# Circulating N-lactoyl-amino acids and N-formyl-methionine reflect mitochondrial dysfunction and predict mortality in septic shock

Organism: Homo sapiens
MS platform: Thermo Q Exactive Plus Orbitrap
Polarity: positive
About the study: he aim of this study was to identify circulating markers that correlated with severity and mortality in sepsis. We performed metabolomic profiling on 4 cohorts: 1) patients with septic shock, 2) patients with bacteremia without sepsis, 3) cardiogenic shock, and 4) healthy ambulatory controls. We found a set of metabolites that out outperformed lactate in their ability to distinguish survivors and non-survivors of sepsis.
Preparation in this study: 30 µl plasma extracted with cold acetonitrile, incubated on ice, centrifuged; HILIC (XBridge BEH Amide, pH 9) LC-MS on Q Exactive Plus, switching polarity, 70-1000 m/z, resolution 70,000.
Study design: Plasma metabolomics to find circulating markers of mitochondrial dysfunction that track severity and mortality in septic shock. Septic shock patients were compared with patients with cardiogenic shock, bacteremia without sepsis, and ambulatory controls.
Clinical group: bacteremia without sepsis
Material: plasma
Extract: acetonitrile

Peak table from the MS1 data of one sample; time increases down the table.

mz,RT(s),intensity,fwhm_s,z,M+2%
95.049,288,8.9e5,4,-,-
348.069,288,5.9e5,6,1,32
118.066,288,4.9e5,6,-,-
168.044,288,4.7e5,6,-,-
320.197,288,4.5e5,9,-,-
190.026,288,3.8e5,6,-,-
121.065,288,3.2e5,6,-,-
643.334,288,3.1e5,15,1,-
196.023,288,3.0e5,6,-,-
104.096,288,2.9e5,11,-,-
224.113,288,2.7e5,8,-,-
390.105,288,2.2e5,5,-,-
407.076,288,1.8e5,5,-,-
455.179,288,1.4e5,7,-,-
408.073,288,1.4e5,7,-,-
555.106,288,1.4e5,6,-,-
207.059,288,1.3e5,14,-,-
507.161,288,1.3e5,5,-,-
137.060,288,1.2e5,5,-,-
370.051,288,9.4e4,5,-,-
212.089,288,7.6e4,9,-,-
205.097,288,5.1e4,11,-,-
343.114,288,5.0e4,6,-,-
157.061,288,5.0e4,9,-,-
372.066,289,1.4e6,5,1,-
721.143,289,6.4e5,5,-,-
387.150,289,3.6e5,6,-,-
388.040,289,1.6e5,5,-,-
318.191,289,1.4e5,4,-,-
213.084,289,1.4e5,8,-,-
144.009,289,1.3e5,11,-,-
435.252,289,1.3e5,7,-,-
308.197,289,8.5e4,11,-,-
322.176,289,8.3e4,11,-,-
595.348,289,7.4e4,11,-,-
103.050,289,6.9e4,11,-,-
279.159,289,4.8e4,9,-,-
122.081,290,1.3e6,11,1,-
677.180,290,9.0e5,6,1,-
337.176,290,7.7e5,7,1,-
699.162,290,7.0e5,5,-,-
463.138,290,2.6e5,5,-,-
645.349,290,2.2e5,20,1,-
404.617,290,2.0e5,7,-,-
169.058,290,1.8e5,12,-,-
477.154,290,1.4e5,6,-,-
90.091,290,1.2e5,18,-,-
245.150,290,1.2e5,12,-,-
194.102,290,1.0e5,9,-,-
388.135,290,1.0e5,8,-,-
459.197,290,9.8e4,5,-,-
765.333,290,9.3e4,5,-,-
223.966,290,8.5e4,9,-,-
111.092,290,6.2e4,13,-,-
593.332,290,6.0e4,12,-,-
119.016,291,1.4e6,8,1,-
118.083,291,1.0e6,9,-,-
188.103,291,9.5e5,6,1,-
201.984,291,7.3e5,7,-,-
110.060,291,7.2e5,7,-,-
497.081,291,6.1e5,5,-,-
129.066,291,5.0e5,8,-,-
147.076,291,4.3e5,7,-,-
175.071,291,4.2e5,6,-,-
136.043,291,2.9e5,7,-,-
159.113,291,2.3e5,9,-,-
191.103,291,2.2e5,6,-,-
118.042,291,2.0e5,7,-,-
319.063,291,1.8e5,5,-,-
134.081,291,1.7e5,4,-,-
372.140,291,1.6e5,5,-,-
433.197,291,1.3e5,12,-,-
337.142,291,9.7e4,8,-,-
306.181,291,8.3e4,8,-,-
98.071,291,7.6e4,13,-,-
321.181,291,6.8e4,8,-,-
453.117,292,7.0e5,6,-,-
222.079,292,5.9e5,5,-,-
190.107,292,4.2e5,6,-,-
373.160,292,3.6e5,9,-,-
172.097,292,1.9e5,6,-,-
622.095,292,1.7e5,8,-,-
162.050,292,1.6e5,9,-,-
73.078,292,1.5e5,5,-,-
217.118,292,1.3e5,5,-,-
222.097,292,1.2e5,5,-,-
675.323,292,8.8e4,12,-,-
96.081,292,8.6e4,7,-,-
234.027,292,6.6e4,6,-,-
244.062,292,6.4e4,7,-,-
305.186,292,6.0e4,12,-,-
211.144,292,5.7e4,5,-,-
195.121,292,4.9e4,11,-,-
243.101,294,9.4e5,6,-,-
130.050,294,4.8e5,7,-,-
158.081,294,3.5e5,7,-,-
137.027,294,2.5e5,5,-,-
98.035,294,2.3e5,11,-,-
218.150,294,2.2e5,6,-,-
315.127,294,2.0e5,5,-,-
140.071,294,1.9e5,6,-,-
725.129,294,1.7e5,5,-,-
472.244,294,1.6e5,5,-,-
260.161,294,1.5e5,5,-,-
228.098,294,1.3e5,5,-,-
600.114,294,1.1e5,5,-,-
187.071,294,1.1e5,5,-,-
307.096,294,9.9e4,6,-,-
169.061,294,8.8e4,11,-,-
747.110,294,8.7e4,5,-,-
89.071,294,5.5e4,7,-,-
73.076,294,5.1e4,6,-,-
120.011,294,4.9e4,6,-,-
696.365,295,8.3e5,5,1,-
188.128,295,8.1e5,5,1,-
398.033,295,7.1e5,5,-,-
523.048,295,6.5e5,5,-,-
251.037,295,4.9e5,5,-,-
108.011,295,2.9e5,8,-,-
273.018,295,2.8e5,5,-,-
85.028,295,2.3e5,5,-,-
120.102,295,2.3e5,5,-,-
167.049,295,2.3e5,7,-,-
127.021,295,1.8e5,5,-,-
115.061,295,1.7e5,12,-,-
99.067,295,1.6e5,8,-,-
116.071,295,1.5e5,12,-,-
198.074,295,1.5e5,5,-,-
328.067,295,1.5e5,5,-,-
143.049,295,1.2e5,5,-,-
218.092,295,1.1e5,5,-,-
176.092,295,1.0e5,7,-,-
95.060,295,1.0e5,14,-,-
175.119,295,8.5e4,11,-,-
170.092,295,7.4e4,9,-,-
113.071,295,6.1e4,11,-,-
316.137,296,9.9e5,6,1,-
145.134,296,9.7e5,6,-,-
294.155,296,6.8e5,7,-,-
322.157,296,4.6e5,6,-,-
174.112,296,3.9e5,13,-,-
300.175,296,3.5e5,7,-,-
125.071,296,3.4e5,7,-,-
420.015,296,3.0e5,6,-,-
172.073,296,2.2e5,5,-,-
674.267,296,2.1e5,5,-,-
407.076,296,2.0e5,6,-,-
381.106,296,1.7e5,6,-,-
475.063,296,1.5e5,5,-,-
295.001,296,1.2e5,6,-,-
143.118,296,1.2e5,8,-,-
175.144,296,1.1e5,11,-,-
117.102,296,8.0e4,5,-,-
169.986,297,1.4e6,9,-,-
128.071,297,8.3e5,7,-,-
657.293,297,8.2e5,5,1,-
196.023,297,6.5e5,9,-,-
72.480,297,4.5e5,5,-,-
104.992,297,3.8e5,8,-,-
181.053,297,3.0e5,8,-,-
180.102,297,2.6e5,6,-,-
203.035,297,2.5e5,6,-,-
185.960,297,2.3e5,6,-,-
350.049,297,2.3e5,7,-,-
220.118,297,1.8e5,4,-,-
316.982,297,1.8e5,8,-,-
126.091,297,1.5e5,16,-,-
202.144,297,1.3e5,9,-,-
200.997,297,9.8e4,20,-,-
157.975,297,8.6e4,8,-,-
136.062,297,4.9e4,13,-,-
629.242,298,1.0e6,5,1,-
146.081,298,6.5e5,4,-,-
102.091,298,4.3e5,17,-,-
100.112,298,2.7e5,7,-,-
242.079,298,2.7e5,5,-,-
206.136,298,2.4e5,8,-,-
187.108,298,2.1e5,6,-,-
208.140,298,2.1e5,5,-,-
321.202,298,2.0e5,5,-,-
228.010,298,1.8e5,7,-,-
245.948,298,7.7e4,7,-,-
167.031,299,6.2e5,7,-,-
205.723,299,3.2e5,6,-,-
202.541,299,3.2e5,6,-,-
435.289,299,3.2e5,5,-,-
128.953,299,1.7e5,5,-,-
314.147,299,6.7e4,18,-,-
184.058,301,1.2e6,5,-,-
160.034,301,9.6e5,4,-,-
246.095,301,7.6e5,5,-,-
230.152,301,7.5e5,5,-,-
188.176,301,6.8e5,34,1,-
252.115,301,2.7e5,6,-,-
168.063,301,1.5e5,6,-,-
220.004,301,1.4e5,7,-,-
221.076,301,1.2e5,8,-,-
97.040,301,6.2e4,12,-,-
140.068,302,1.3e6,6,-,-
117.068,302,1.2e6,3,-,-
